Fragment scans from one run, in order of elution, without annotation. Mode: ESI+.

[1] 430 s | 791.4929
[791.493 | 100; 736.433 | 2; 735.431 | 5; 661.356 | 1]

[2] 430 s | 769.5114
[519.296 | 23; 491.301 | 26; 446.225 | 9; 445.223 | 34; 418.231 | 15; 417.228 | 58; 389.233 | 12; 389.159 | 12; 371.148 | 25; 361.163 | 14; 344.157 | 13; 343.154 | 53; 315.158 | 21; 315.086 | 12; 287.090 | 20; 270.083 | 16; 269.080 | 100; 241.086 | 27]

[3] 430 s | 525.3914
[525.391 | 100; 523.605 | 3; 522.600 | 5; 466.376 | 5; 465.370 | 15; 295.151 | 4; 265.101 | 3; 251.126 | 4; 237.110 | 4; 223.092 | 5; 209.077 | 6; 197.077 | 5; 195.100 | 4; 193.082 | 6; 181.081 | 4; 179.070 | 3; 163.072 | 3; 123.040 | 8]

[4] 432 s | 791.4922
[791.492 | 100; 789.518 | 1; 737.431 | 1; 736.433 | 2; 735.431 | 6; 679.368 | 1; 661.354 | 1; 387.202 | 1; 341.157 | 1; 329.154 | 1; 237.109 | 1; 223.091 | 1; 209.076 | 1; 197.078 | 1; 195.097 | 1; 181.081 | 1; 137.056 | 1; 123.041 | 1]

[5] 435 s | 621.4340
[621.433 | 100; 619.424 | 29; 540.014 | 3; 367.171 | 3; 335.217 | 4; 329.150 | 3; 323.147 | 3; 307.152 | 3; 295.151 | 3; 255.120 | 4; 251.126 | 3; 237.110 | 3; 209.078 | 4; 197.078 | 4; 195.099 | 4; 181.084 | 4; 137.056 | 3; 123.041 | 5]

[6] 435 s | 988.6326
[988.632 | 100; 986.617 | 10; 933.576 | 1; 932.568 | 1]

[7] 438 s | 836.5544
[836.553 | 100; 762.480 | 6; 735.490 | 5; 734.485 | 9; 690.413 | 3; 689.411 | 13; 688.404 | 25; 660.409 | 5; 632.418 | 4; 632.348 | 4; 588.355 | 3; 587.343 | 3; 586.337 | 9; 558.342 | 5; 512.262 | 4; 486.287 | 4; 484.268 | 4; 238.106 | 3]

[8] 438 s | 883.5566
[883.555 | 100; 881.627 | 2; 881.542 | 9; 828.517 | 1; 827.485 | 2; 449.211 | 1; 425.227 | 1; 423.198 | 1; 403.197 | 1; 383.162 | 1; 279.156 | 1; 265.104 | 1; 235.130 | 1; 211.088 | 1; 195.100 | 1; 181.082 | 2; 137.056 | 1; 123.040 | 1]

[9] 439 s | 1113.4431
[779.282 | 41; 778.280 | 79; 760.266 | 40; 742.256 | 31; 724.248 | 29; 673.186 | 32; 426.111 | 27; 425.102 | 27; 424.097 | 60; 421.073 | 28; 419.055 | 25; 408.100 | 32; 407.091 | 24; 406.083 | 38; 405.077 | 31; 390.089 | 74; 389.081 | 100; 388.075 | 45]

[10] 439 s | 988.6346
[988.634 | 100; 986.618 | 43; 137.057 | 1]

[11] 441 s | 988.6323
[988.634 | 100; 986.615 | 13; 933.562 | 1; 932.557 | 2; 571.277 | 1; 483.242 | 1; 473.236 | 1; 439.192 | 1; 353.192 | 1; 309.170 | 1; 293.171 | 1; 269.135 | 1; 253.102 | 1; 209.077 | 1; 197.079 | 1; 195.096 | 1; 137.058 | 1; 123.042 | 2]

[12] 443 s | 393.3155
[393.316 | 55; 269.186 | 22; 268.182 | 100; 267.174 | 8; 254.162 | 4; 253.158 | 18; 241.159 | 5; 224.156 | 6; 215.142 | 5; 214.134 | 4; 211.147 | 4; 209.132 | 4; 199.110 | 4; 197.132 | 4; 183.116 | 5; 173.095 | 4; 171.116 | 4; 157.100 | 4]

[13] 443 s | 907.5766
[907.578 | 100; 905.562 | 21; 852.518 | 1; 851.509 | 3; 849.498 | 1; 409.221 | 1; 409.184 | 1; 407.200 | 1; 255.116 | 1; 181.082 | 1]

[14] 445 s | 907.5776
[907.578 | 100; 905.563 | 3; 852.522 | 1; 851.517 | 2; 251.126 | 1]

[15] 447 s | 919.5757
[919.575 | 100; 864.513 | 1; 863.510 | 2]

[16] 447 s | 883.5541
[883.554 | 100; 881.535 | 3; 880.589 | 1; 828.497 | 2; 827.492 | 2; 255.119 | 1; 251.127 | 1; 237.104 | 1; 221.112 | 1; 209.077 | 1; 195.099 | 1; 123.040 | 1]

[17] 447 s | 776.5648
[776.564 | 100; 399.199 | 2; 329.156 | 2; 323.147 | 1; 311.143 | 1; 269.135 | 2; 267.120 | 3; 255.118 | 3; 237.110 | 2; 221.114 | 1; 211.094 | 1; 209.073 | 1; 197.078 | 2; 195.098 | 1; 181.085 | 2; 165.050 | 1; 137.056 | 2; 123.039 | 3]

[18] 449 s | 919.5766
[919.577 | 100; 864.517 | 1; 863.515 | 3]

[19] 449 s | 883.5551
[883.554 | 100; 881.542 | 8; 828.490 | 2; 827.499 | 3; 369.193 | 2; 307.153 | 2; 283.116 | 2; 251.125 | 2; 237.112 | 3; 235.129 | 2; 221.111 | 2; 211.093 | 3; 209.075 | 3; 197.077 | 2; 195.101 | 2; 179.102 | 2; 137.057 | 2; 123.041 | 4]

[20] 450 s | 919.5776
[919.577 | 100; 864.521 | 1; 863.513 | 2; 279.155 | 1]

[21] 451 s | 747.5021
[747.504 | 100; 745.489 | 9; 745.398 | 1; 691.443 | 3; 443.225 | 1; 387.201 | 2; 385.186 | 1; 329.159 | 2; 255.121 | 2; 253.141 | 1; 237.107 | 1; 207.096 | 1; 197.077 | 2; 195.100 | 1; 181.084 | 2; 137.058 | 3; 124.045 | 1; 123.040 | 2]

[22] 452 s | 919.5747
[919.575 | 100; 864.517 | 1; 863.514 | 3; 253.103 | 1; 123.038 | 1]

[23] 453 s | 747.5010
[747.502 | 100; 745.491 | 16; 693.455 | 1; 692.430 | 1; 691.436 | 3; 439.354 | 1; 421.347 | 2; 387.198 | 1; 329.152 | 1; 255.120 | 2; 237.109 | 2; 211.092 | 1; 197.077 | 2; 195.099 | 1; 193.083 | 1; 181.080 | 1; 164.080 | 1; 123.040 | 2]

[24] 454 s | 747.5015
[747.502 | 100; 745.490 | 12; 693.448 | 1; 692.440 | 1; 691.436 | 3; 421.347 | 1; 387.198 | 1; 385.181 | 1; 329.156 | 1; 255.119 | 2; 253.105 | 1; 237.109 | 1; 209.076 | 1; 197.078 | 1; 195.099 | 1; 181.082 | 2; 137.056 | 1; 123.040 | 2]

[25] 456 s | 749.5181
[749.518 | 100; 747.503 | 41; 746.487 | 2; 693.454 | 3; 691.438 | 2]

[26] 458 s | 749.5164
[749.517 | 100; 747.601 | 1; 747.501 | 21; 746.501 | 2; 694.453 | 2; 693.450 | 3; 691.435 | 1; 387.195 | 1; 385.183 | 1; 329.154 | 1; 311.143 | 1; 255.118 | 2; 237.109 | 1; 211.093 | 1; 183.062 | 1; 181.080 | 1; 137.055 | 1; 123.040 | 3]

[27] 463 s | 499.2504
[497.231 | 30; 311.147 | 32; 309.168 | 29; 295.152 | 55; 267.119 | 44; 255.118 | 65; 251.124 | 47; 237.108 | 72; 221.115 | 36; 209.078 | 38; 195.096 | 44; 193.082 | 39; 183.062 | 29; 181.082 | 91; 179.067 | 38; 137.056 | 41; 123.039 | 100; 121.062 | 41]

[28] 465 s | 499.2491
[499.252 | 27; 497.230 | 31; 369.186 | 26; 309.169 | 26; 295.153 | 28; 255.120 | 36; 253.102 | 33; 251.123 | 29; 237.110 | 59; 209.080 | 25; 197.078 | 38; 195.098 | 58; 193.084 | 37; 181.083 | 61; 179.102 | 28; 179.065 | 35; 137.055 | 48; 123.039 | 100]

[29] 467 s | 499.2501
[309.169 | 33; 295.150 | 52; 255.118 | 51; 253.142 | 37; 253.106 | 45; 237.109 | 61; 223.095 | 33; 209.077 | 64; 197.077 | 33; 195.099 | 55; 193.084 | 44; 181.083 | 52; 179.103 | 61; 179.068 | 30; 165.050 | 33; 139.071 | 32; 137.056 | 58; 123.041 | 100]

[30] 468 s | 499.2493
[295.151 | 28; 255.118 | 36; 253.105 | 28; 251.125 | 47; 251.085 | 26; 237.107 | 47; 235.129 | 30; 223.094 | 28; 209.076 | 27; 197.078 | 53; 195.097 | 49; 193.082 | 33; 183.061 | 32; 181.083 | 92; 179.067 | 42; 165.048 | 25; 137.055 | 37; 123.040 | 100]

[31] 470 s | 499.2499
[369.186 | 47; 293.136 | 32; 267.119 | 31; 255.119 | 55; 253.100 | 49; 251.125 | 32; 251.085 | 34; 237.111 | 58; 223.096 | 32; 209.078 | 45; 197.078 | 42; 195.097 | 54; 193.082 | 36; 181.081 | 71; 179.066 | 33; 177.087 | 32; 137.056 | 64; 123.040 | 100]

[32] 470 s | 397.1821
[395.211 | 38; 395.167 | 63; 323.148 | 28; 309.132 | 24; 269.130 | 26; 267.120 | 85; 223.094 | 59; 211.095 | 28; 209.078 | 88; 207.094 | 25; 195.098 | 36; 193.085 | 38; 183.058 | 25; 179.100 | 22; 137.057 | 23; 125.021 | 24; 123.039 | 100; 121.062 | 32]

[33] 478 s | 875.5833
[875.581 | 100; 873.568 | 8; 873.412 | 2; 459.222 | 2; 427.217 | 2; 341.162 | 2; 325.156 | 2; 309.164 | 2; 281.134 | 2; 269.134 | 2; 253.103 | 2; 251.122 | 2; 237.109 | 3; 223.094 | 2; 197.078 | 2; 195.096 | 2; 181.081 | 3; 123.039 | 4]

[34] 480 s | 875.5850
[875.585 | 100; 873.572 | 9; 443.226 | 3; 441.202 | 2; 329.151 | 3; 311.146 | 2; 269.137 | 3; 267.121 | 2; 255.118 | 3; 253.105 | 3; 237.111 | 4; 223.093 | 5; 211.093 | 2; 209.078 | 4; 197.078 | 2; 195.097 | 3; 137.057 | 4; 123.040 | 7]

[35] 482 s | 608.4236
[608.424 | 100; 606.433 | 5; 605.427 | 11; 353.159 | 4; 329.160 | 5; 311.149 | 4; 307.153 | 4; 295.118 | 4; 255.118 | 5; 237.110 | 5; 223.093 | 4; 209.076 | 5; 197.077 | 4; 195.099 | 5; 193.084 | 6; 181.085 | 6; 137.056 | 6; 123.041 | 7]

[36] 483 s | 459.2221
[457.351 | 100; 457.236 | 10; 457.208 | 8; 269.134 | 10; 267.121 | 12; 255.123 | 26; 251.126 | 9; 249.109 | 8; 237.108 | 16; 223.093 | 11; 209.077 | 9; 197.079 | 20; 195.098 | 17; 183.063 | 20; 181.081 | 9; 179.068 | 8; 137.057 | 27; 123.041 | 39]

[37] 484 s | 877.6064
[877.605 | 100; 875.592 | 22; 821.550 | 2; 515.264 | 2; 499.252 | 2; 441.211 | 2; 385.189 | 2; 369.193 | 2; 295.151 | 2; 255.123 | 4; 253.110 | 2; 237.111 | 2; 209.078 | 2; 197.078 | 2; 195.096 | 2; 181.087 | 2; 137.057 | 4; 123.042 | 4]

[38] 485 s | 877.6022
[877.604 | 100; 875.586 | 21; 875.465 | 2; 459.220 | 2; 443.217 | 3; 439.233 | 2; 269.141 | 2; 255.120 | 2; 253.140 | 2; 253.107 | 2; 251.127 | 2; 221.114 | 2; 209.077 | 3; 197.080 | 2; 195.099 | 4; 181.085 | 3; 137.058 | 3; 123.042 | 5]

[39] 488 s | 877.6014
[877.601 | 100; 875.579 | 17; 459.220 | 5; 443.226 | 4; 415.191 | 3; 385.184 | 3; 369.183 | 3; 269.136 | 4; 255.119 | 5; 253.102 | 3; 239.088 | 3; 209.076 | 4; 197.079 | 7; 195.096 | 3; 193.081 | 3; 181.082 | 7; 137.060 | 3; 123.039 | 4]

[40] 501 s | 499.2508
[499.254 | 30; 497.271 | 39; 295.149 | 38; 255.119 | 55; 253.101 | 57; 251.126 | 38; 237.109 | 59; 223.094 | 52; 211.094 | 26; 209.076 | 44; 197.078 | 31; 195.099 | 43; 193.082 | 28; 181.084 | 85; 179.104 | 48; 179.067 | 63; 137.058 | 38; 123.040 | 100]

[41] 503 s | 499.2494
[309.172 | 25; 295.149 | 29; 267.118 | 30; 255.117 | 34; 251.127 | 29; 251.085 | 25; 237.108 | 42; 223.095 | 31; 209.077 | 52; 197.079 | 35; 195.098 | 40; 193.084 | 38; 181.082 | 72; 179.102 | 30; 179.066 | 28; 165.050 | 25; 137.057 | 42; 123.040 | 100]

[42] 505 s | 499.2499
[295.151 | 49; 267.120 | 31; 255.119 | 52; 253.141 | 25; 253.106 | 27; 251.127 | 25; 237.111 | 55; 235.129 | 27; 223.094 | 25; 209.079 | 29; 197.078 | 36; 195.098 | 49; 193.084 | 24; 181.081 | 43; 179.065 | 27; 137.056 | 38; 123.039 | 100; 121.062 | 25]

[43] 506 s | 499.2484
[497.271 | 26; 295.152 | 40; 267.118 | 28; 255.119 | 68; 253.103 | 36; 251.127 | 27; 237.109 | 62; 223.094 | 30; 221.114 | 25; 209.079 | 35; 197.077 | 38; 195.098 | 48; 181.080 | 55; 179.104 | 27; 179.066 | 35; 137.056 | 48; 123.039 | 100; 121.061 | 32]

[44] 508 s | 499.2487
[497.276 | 30; 309.165 | 30; 295.149 | 54; 293.176 | 32; 281.135 | 31; 267.114 | 33; 255.118 | 51; 251.124 | 47; 237.108 | 54; 235.129 | 31; 209.079 | 27; 195.099 | 37; 193.082 | 41; 181.082 | 72; 179.103 | 39; 179.065 | 39; 137.056 | 56; 123.040 | 100]

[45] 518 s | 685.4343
[685.434 | 100]

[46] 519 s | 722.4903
[686.438 | 20; 685.434 | 100; 664.456 | 3; 663.454 | 7; 608.394 | 5; 607.390 | 13; 552.331 | 5; 551.327 | 13; 496.266 | 3; 495.265 | 12]

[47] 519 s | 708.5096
[688.474 | 9; 687.472 | 17; 664.453 | 25; 663.453 | 52; 609.398 | 10; 608.391 | 29; 607.392 | 100; 552.329 | 40; 551.327 | 99; 496.264 | 18; 495.263 | 72; 440.207 | 7; 439.198 | 15; 329.150 | 7; 255.121 | 7; 209.074 | 9; 137.056 | 9; 123.040 | 11]

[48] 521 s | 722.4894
[686.437 | 18; 685.435 | 100; 663.451 | 5; 608.404 | 4; 607.391 | 10; 551.323 | 7; 495.265 | 11; 385.182 | 4; 329.156 | 4; 267.118 | 6; 255.120 | 4; 209.077 | 6; 197.074 | 6; 195.098 | 4; 193.086 | 4; 183.059 | 3; 137.054 | 7; 123.039 | 4]

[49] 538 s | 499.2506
[499.251 | 35; 295.153 | 32; 267.120 | 36; 255.119 | 35; 251.124 | 34; 237.108 | 66; 235.129 | 35; 223.094 | 55; 221.114 | 32; 209.078 | 47; 197.078 | 32; 195.096 | 29; 181.082 | 74; 179.103 | 30; 179.065 | 33; 177.088 | 35; 137.056 | 39; 123.041 | 100]

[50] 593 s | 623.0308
[623.034 | 100; 558.015 | 31; 541.012 | 12; 540.007 | 73; 478.990 | 6; 477.990 | 26; 476.989 | 5; 475.995 | 11; 457.988 | 7; 455.988 | 12; 415.966 | 14; 413.978 | 17; 393.968 | 9; 331.952 | 9; 309.955 | 7; 289.935 | 9; 274.931 | 5; 269.939 | 11]

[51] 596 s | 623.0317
[623.033 | 95; 558.013 | 27; 541.010 | 9; 540.008 | 100; 494.008 | 7; 478.977 | 8; 477.988 | 23; 475.993 | 18; 455.988 | 15; 415.974 | 16; 413.979 | 11; 393.973 | 17; 352.943 | 7; 351.961 | 6; 331.954 | 14; 309.952 | 5; 289.939 | 8; 245.934 | 8]

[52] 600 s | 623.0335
[623.033 | 100; 558.020 | 21; 541.029 | 5; 540.003 | 91; 477.992 | 22; 475.993 | 25; 455.991 | 18; 415.967 | 9; 414.959 | 5; 413.975 | 13; 395.971 | 6; 393.969 | 15; 373.961 | 5; 351.960 | 8; 347.972 | 5; 333.951 | 10; 331.958 | 8; 329.957 | 6]

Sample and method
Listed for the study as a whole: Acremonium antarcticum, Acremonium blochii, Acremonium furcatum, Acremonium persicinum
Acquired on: impact HD
Preparation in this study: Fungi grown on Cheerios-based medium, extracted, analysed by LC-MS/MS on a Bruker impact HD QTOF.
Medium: Cheerios-based medium
Method: LC-MS/MS, Bruker impact HD
Project: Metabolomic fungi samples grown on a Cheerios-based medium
